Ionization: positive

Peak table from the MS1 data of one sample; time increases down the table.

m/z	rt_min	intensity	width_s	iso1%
115.085	16.54	3.7e1	6	-
498.890	16.54	3.0e1	4	-
566.893	16.54	3.0e1	4	-
147.935	16.54	2.1e1	4	-
313.238	16.54	1.9e1	4	-
537.904	16.54	1.5e1	6	-
562.534	16.55	7.1e1	5	-
548.520	16.55	6.9e1	5	-
611.190	16.55	5.8e1	8	-
662.662	16.55	5.6e1	4	-
674.656	16.55	5.2e1	20	-
591.560	16.55	4.9e1	6	-
612.183	16.55	3.8e1	9	-
504.456	16.55	2.6e1	8	-
717.699	16.55	2.1e1	9	-
530.838	16.55	1.8e1	5	-
660.648	16.56	6.7e1	4	-
540.543	16.56	6.2e1	19	-
619.600	16.56	4.8e1	3	-
633.610	16.56	4.1e1	3	-
589.542	16.56	4.1e1	8	-
628.592	16.56	3.9e1	5	-
492.448	16.56	3.2e1	7	-
634.877	16.56	3.1e1	9	-
506.474	16.56	3.0e1	7	-
184.987	16.56	2.6e1	6	-
186.146	16.56	1.9e1	4	-
105.956	16.56	1.5e1	4	-
644.612	16.57	6.8e1	17	-
588.553	16.57	6.2e1	4	-
702.689	16.57	3.8e1	7	-
487.368	16.57	3.6e1	10	-
531.458	16.57	2.5e1	5	-
557.476	16.57	2.5e1	5	-
511.513	16.57	2.3e1	13	-
499.504	16.57	2.1e1	5	-
662.476	16.57	1.2e1	6	-
602.555	16.57	7.0e1	7	-
624.632	16.57	6.3e1	3	49
581.579	16.57	6.3e1	6	-
678.675	16.57	4.8e1	10	-
605.580	16.57	4.7e1	13	-
612.183	16.57	3.8e1	9	-
523.508	16.57	3.6e1	3	-
518.462	16.57	2.6e1	4	-
357.263	16.57	1.8e1	8	-
384.349	16.57	1.5e1	6	-
624.198	16.58	3.8e1	7	-
700.672	16.58	3.2e1	10	-
407.340	16.58	2.8e1	9	-
326.878	16.58	1.8e1	5	-
585.616	16.58	1.7e1	4	-
472.489	16.58	1.5e1	4	-
651.654	16.59	3.7e1	6	-
838.833	16.59	1.9e1	5	-
462.845	16.59	1.6e1	12	-
688.666	16.60	4.6e1	8	-
496.477	16.60	3.7e1	6	-
586.524	16.60	3.6e1	3	-
645.613	16.60	3.3e1	6	-
625.200	16.60	2.8e1	5	-
393.297	16.60	2.2e1	4	-
615.146	16.60	2.2e1	6	-
613.197	16.60	1.8e1	4	-
481.454	16.60	1.2e1	6	-
621.615	16.61	5.7e1	4	-
146.981	16.61	4.4e1	23	-
642.597	16.61	4.1e1	6	-
506.465	16.61	2.7e1	5	-
313.243	16.61	2.2e1	5	-
136.026	16.61	2.0e1	6	-
906.820	16.61	1.4e1	6	-
478.436	16.61	1.3e1	3	-
103.957	16.62	3.0e1	17	-
773.801	16.62	1.6e1	7	-
147.929	16.62	1.4e1	3	-
486.507	16.62	1.4e1	8	-
660.633	16.62	5.8e1	5	-
603.555	16.62	4.8e1	9	-
476.415	16.62	1.7e1	7	-
327.239	16.62	1.3e1	4	-
870.771	16.62	1.2e1	4	-
536.517	16.63	7.0e1	13	-
602.568	16.63	6.6e1	12	-
650.645	16.63	6.2e1	6	-
485.372	16.63	5.3e1	3	-
565.550	16.63	5.2e1	3	-
690.682	16.63	4.6e1	6	-
587.531	16.63	3.0e1	4	-
507.457	16.63	2.2e1	7	-
441.343	16.64	5.4e1	6	-
527.542	16.64	2.9e1	5	-
486.384	16.64	1.5e1	3	-
652.659	16.65	5.3e1	6	-
560.510	16.65	5.1e1	4	-
619.598	16.65	4.9e1	5	-
614.551	16.65	4.6e1	9	-
496.489	16.65	4.1e1	9	-
704.701	16.65	4.1e1	15	-
649.645	16.65	3.8e1	4	-
535.498	16.65	3.7e1	5	-
136.021	16.65	2.2e1	5	-
600.545	16.66	4.6e1	10	-
672.638	16.66	4.5e1	13	61
566.884	16.66	4.1e1	9	-
572.502	16.66	3.3e1	3	-
694.702	16.66	2.7e1	4	-
752.737	16.66	1.1e1	7	-
637.637	16.67	4.4e1	9	-
279.161	16.67	3.8e1	3	-
651.662	16.67	3.1e1	3	-
542.459	16.67	2.0e1	4	-
726.700	16.67	1.7e1	3	-
481.252	16.67	1.5e1	4	-
692.697	16.68	3.7e1	6	-
730.730	16.68	2.3e1	6	-
326.884	16.68	2.2e1	3	-
355.275	16.68	2.2e1	6	-
457.323	16.68	1.9e1	6	-
607.605	16.68	5.3e1	5	-
399.315	16.68	4.3e1	5	-
556.579	16.68	3.3e1	7	-
570.598	16.68	3.1e1	3	-
480.460	16.68	2.5e1	5	-
545.467	16.68	2.3e1	5	-
728.692	16.68	2.2e1	5	-
740.715	16.68	1.4e1	3	-
567.566	16.69	5.6e1	8	-
783.580	16.69	5.0e1	4	-
549.514	16.69	4.6e1	15	-
589.533	16.69	3.2e1	3	-
716.701	16.69	3.0e1	14	-
514.528	16.69	2.5e1	5	-
197.975	16.69	1.4e1	3	-
591.568	16.70	5.0e1	4	-
443.324	16.70	3.7e1	4	-
675.660	16.70	3.0e1	8	-
507.477	16.70	2.7e1	8	-
544.477	16.70	2.1e1	7	-
591.559	16.71	4.4e1	5	-
586.537	16.71	3.9e1	3	-
338.341	16.71	3.1e1	10	-
537.901	16.71	2.0e1	5	-
746.747	16.71	1.8e1	3	-
809.856	16.71	1.4e1	7	-
676.664	16.72	6.5e1	9	-
702.687	16.72	4.1e1	7	-
487.360	16.72	3.6e1	4	-
663.474	16.72	2.1e1	5	-
149.933	16.72	2.0e1	5	-
671.633	16.72	1.4e1	3	-
723.716	16.72	1.2e1	5	-
498.897	16.73	4.5e1	14	-
657.607	16.73	3.2e1	8	-
696.639	16.73	2.7e1	5	-
559.499	16.73	2.4e1	6	-
613.534	16.73	2.2e1	3	-
497.491	16.73	2.0e1	5	-
102.126	16.73	1.2e1	11	-
638.649	16.73	5.5e1	8	-
573.508	16.73	3.6e1	3	-
537.519	16.73	3.6e1	6	-
464.413	16.73	2.5e1	6	-
667.676	16.73	2.4e1	3	-
570.467	16.73	2.2e1	4	-
519.470	16.73	2.1e1	5	-
741.877	16.73	1.7e1	9	-
546.490	16.74	5.6e1	4	-
670.631	16.74	4.1e1	14	-
663.659	16.74	3.8e1	11	-
686.652	16.74	3.7e1	4	-
533.471	16.74	3.0e1	5	-
326.877	16.74	2.7e1	3	-
456.443	16.74	1.2e1	7	-
560.520	16.75	5.9e1	10	-
634.870	16.75	3.9e1	4	-
716.691	16.75	3.1e1	4	-
490.426	16.75	2.3e1	6	-
715.695	16.75	1.8e1	14	-
472.492	16.75	1.6e1	4	-
630.591	16.76	6.0e1	20	-
656.605	16.76	5.0e1	7	-
600.546	16.76	4.3e1	4	-
572.515	16.76	3.9e1	5	-
661.645	16.76	3.7e1	8	-
659.600	16.76	3.0e1	5	-
492.451	16.76	2.8e1	11	-
509.485	16.76	2.7e1	7	-
385.288	16.76	2.4e1	2	-
605.892	16.76	2.4e1	12	-
579.559	16.77	5.9e1	5	-
506.475	16.77	3.0e1	8	-
484.479	16.77	2.5e1	4	-
838.825	16.77	2.2e1	5	-
701.682	16.77	2.1e1	9	-
710.675	16.77	1.7e1	5	-
301.135	16.77	1.5e1	4	-
454.432	16.77	1.1e1	3	-
633.604	16.78	4.6e1	5	-
558.497	16.78	3.9e1	8	-
601.536	16.78	3.3e1	6	-
513.528	16.78	1.7e1	4	-
672.642	16.79	5.3e1	9	-
391.280	16.79	5.1e1	10	-
567.573	16.79	5.0e1	3	-
534.502	16.79	5.9e1	12	-
520.480	16.79	5.2e1	10	-
591.558	16.79	4.7e1	2	-
487.368	16.79	3.8e1	3	-
468.457	16.79	2.7e1	8	-
523.491	16.80	3.5e1	3	-
527.544	16.80	2.7e1	5	-
504.445	16.80	2.4e1	3	-
569.452	16.80	2.1e1	4	-
197.975	16.80	1.8e1	3	-
456.459	16.80	1.6e1	4	-
553.432	16.80	1.6e1	6	-
581.579	16.81	5.9e1	9	-
498.498	16.81	4.4e1	5	-
556.573	16.81	3.6e1	9	-
506.463	16.81	3.4e1	8	-
493.461	16.81	2.1e1	4	-
443.335	16.82	4.8e1	6	-
634.877	16.82	4.3e1	4	-
575.391	16.82	1.7e1	5	-
726.686	16.82	1.6e1	3	-
593.586	16.83	5.9e1	3	-
614.562	16.83	5.3e1	6	-
688.674	16.83	5.3e1	11	-
702.680	16.83	4.7e1	8	-
628.579	16.83	4.5e1	5	-
698.658	16.83	2.6e1	7	-
170.097	16.83	2.4e1	9	-
740.683	16.83	1.3e1	4	-
600.549	16.84	4.9e1	6	-
663.654	16.84	3.9e1	5	-
617.565	16.84	3.9e1	5	-
670.631	16.84	3.7e1	7	-
494.464	16.84	3.5e1	8	-
542.567	16.84	3.4e1	3	-
705.707	16.84	2.4e1	8	-
304.975	16.84	1.9e1	5	-
499.497	16.84	1.8e1	5	-
607.587	16.84	6.6e1	5	-
666.667	16.84	5.5e1	5	-
635.634	16.84	4.5e1	4	-
533.478	16.84	2.6e1	2	-
490.429	16.84	2.5e1	4	-
497.485	16.84	1.9e1	11	-
517.440	16.84	1.9e1	3	-
760.750	16.84	1.6e1	5	-
583.590	16.85	5.3e1	7	-
577.539	16.85	4.3e1	6	-
639.666	16.85	3.4e1	3	-
718.700	16.85	2.6e1	5	-
149.931	16.85	1.8e1	6	-
686.444	16.85	1.7e1	4	-
906.803	16.85	1.2e1	5	-
550.183	16.86	6.9e1	4	-
362.928	16.86	6.2e1	17	-
572.510	16.86	4.1e1	3	-
525.512	16.86	4.1e1	17	-
355.282	16.86	3.4e1	8	-
691.699	16.86	2.5e1	5	-
728.694	16.86	2.3e1	6	-
136.022	16.86	1.8e1	3	-
369.299	16.86	1.5e1	7	-
573.403	16.86	1.2e1	6	-
540.546	16.87	6.8e1	6	-
537.522	16.87	4.4e1	3	-
561.505	16.87	3.6e1	6	-
397.300	16.87	2.7e1	3	-
640.681	16.87	2.5e1	5	-
638.650	16.88	6.4e1	4	-
667.684	16.88	3.1e1	10	-
584.620	16.88	2.6e1	4	-
619.458	16.88	2.0e1	5	-
468.452	16.88	1.8e1	7	-
674.656	16.89	5.6e1	6	-
680.691	16.89	4.2e1	9	-
129.989	16.89	4.2e1	17	-
706.720	16.89	3.5e1	5	-
511.494	16.89	3.2e1	5	-
484.490	16.89	2.9e1	4	-
684.625	16.89	2.9e1	4	-
587.521	16.89	2.8e1	5	-
522.499	16.90	6.6e1	24	-
616.573	16.90	6.1e1	6	-
549.512	16.90	4.4e1	15	-
506.468	16.90	3.8e1	4	-
565.548	16.90	5.7e1	12	-
520.487	16.90	5.2e1	5	-
338.337	16.90	3.1e1	6	-
760.723	16.90	2.1e1	3	-
619.601	16.91	5.4e1	7	-
508.487	16.91	4.9e1	14	-
469.927	16.91	3.2e1	18	-
197.975	16.91	2.1e1	5	-
652.665	16.92	6.6e1	6	-
496.475	16.92	5.2e1	6	-
443.328	16.92	3.7e1	6	-
718.686	16.92	3.6e1	5	-
494.460	16.92	3.4e1	7	-
527.525	16.92	2.6e1	3	-
407.331	16.92	1.7e1	6	-
502.429	16.92	1.6e1	5	-
628.586	16.93	4.8e1	5	-
694.698	16.93	3.9e1	5	-
601.548	16.93	3.8e1	8	-
561.515	16.93	3.7e1	4	-
655.580	16.93	2.2e1	3	-
741.867	16.93	1.5e1	3	-
593.578	16.95	6.0e1	11	-
551.535	16.95	5.4e1	6	-
645.597	16.95	3.9e1	4	-
653.661	16.95	3.2e1	4	-
681.699	16.95	2.1e1	4	-
572.509	16.95	3.7e1	3	-
511.507	16.95	2.8e1	13	-
455.369	16.95	2.5e1	5	-
491.419	16.95	2.1e1	4	-
530.837	16.95	2.1e1	8	-
591.563	16.96	5.0e1	5	-
680.708	16.96	4.2e1	5	-
569.575	16.96	4.0e1	10	-
567.563	16.97	5.0e1	8	-
525.512	16.97	3.4e1	4	-
313.233	16.97	2.6e1	4	-
537.900	16.97	2.1e1	4	-
906.837	16.97	1.4e1	4	-
555.449	16.97	1.3e1	3	-
616.585	16.98	6.9e1	6	-
686.656	16.98	3.8e1	7	-
684.630	16.98	3.4e1	4	69
619.446	16.98	2.9e1	3	-
551.527	16.99	4.8e1	2	-
443.334	16.99	4.5e1	3	-
508.481	16.99	4.4e1	5	-
647.627	17.00	5.2e1	4	-
530.848	17.00	2.3e1	5	-
838.823	17.00	2.1e1	4	-
102.127	17.00	1.2e1	7	-
697.651	17.01	4.4e1	5	-
742.706	17.01	1.7e1	9	-
102.092	17.02	1.6e1	6	-
974.818	17.02	1.3e1	4	-
487.360	17.03	4.7e1	10	-
414.275	17.03	3.4e1	7	-
429.308	17.03	3.1e1	3	-
533.475	17.03	2.7e1	4	-
701.679	17.03	2.3e1	3	-
628.574	17.04	5.9e1	8	-
623.618	17.04	5.7e1	5	-
542.556	17.04	3.4e1	6	-
703.702	17.04	3.3e1	7	-
464.416	17.04	2.1e1	3	-
170.095	17.04	1.8e1	2	-
651.666	17.05	4.4e1	5	-
625.654	17.05	3.5e1	5	-
558.498	17.05	3.1e1	2	-
683.612	17.05	2.1e1	7	-
483.463	17.05	1.7e1	4	-
708.484	17.05	1.4e1	4	-
782.729	17.05	1.2e1	4	-
680.701	17.06	5.5e1	4	-
637.651	17.06	5.3e1	8	-
663.660	17.06	5.3e1	11	-
661.645	17.06	5.0e1	5	-
673.630	17.06	3.9e1	4	-
528.539	17.06	3.4e1	7	-
679.683	17.06	3.2e1	5	-
504.453	17.06	3.1e1	6	-
731.710	17.06	2.6e1	3	-
736.762	17.06	1.9e1	3	-
112.111	17.06	1.3e1	6	-
666.669	17.06	6.1e1	6	-
563.528	17.06	5.1e1	22	-
494.470	17.06	4.9e1	3	-
670.628	17.06	4.6e1	6	-
559.495	17.06	4.1e1	19	-
615.557	17.06	4.0e1	17	-
643.594	17.06	3.8e1	18	-
484.481	17.06	3.2e1	16	-
401.943	17.06	3.2e1	4	-
497.480	17.06	2.2e1	4	-
758.745	17.06	2.1e1	9	-
505.445	17.06	2.1e1	4	-
383.289	17.06	1.9e1	4	-
499.514	17.06	1.5e1	5	-
534.499	17.07	6.5e1	11	-
601.541	17.07	3.8e1	5	-
466.426	17.07	2.8e1	8	-
754.720	17.07	1.5e1	6	-
579.567	17.08	6.4e1	16	-
692.694	17.08	6.1e1	14	-
584.604	17.08	5.0e1	4	-
553.554	17.08	4.9e1	7	-
575.527	17.08	4.8e1	18	-
146.983	17.08	4.4e1	3	-
535.496	17.08	4.2e1	11	-
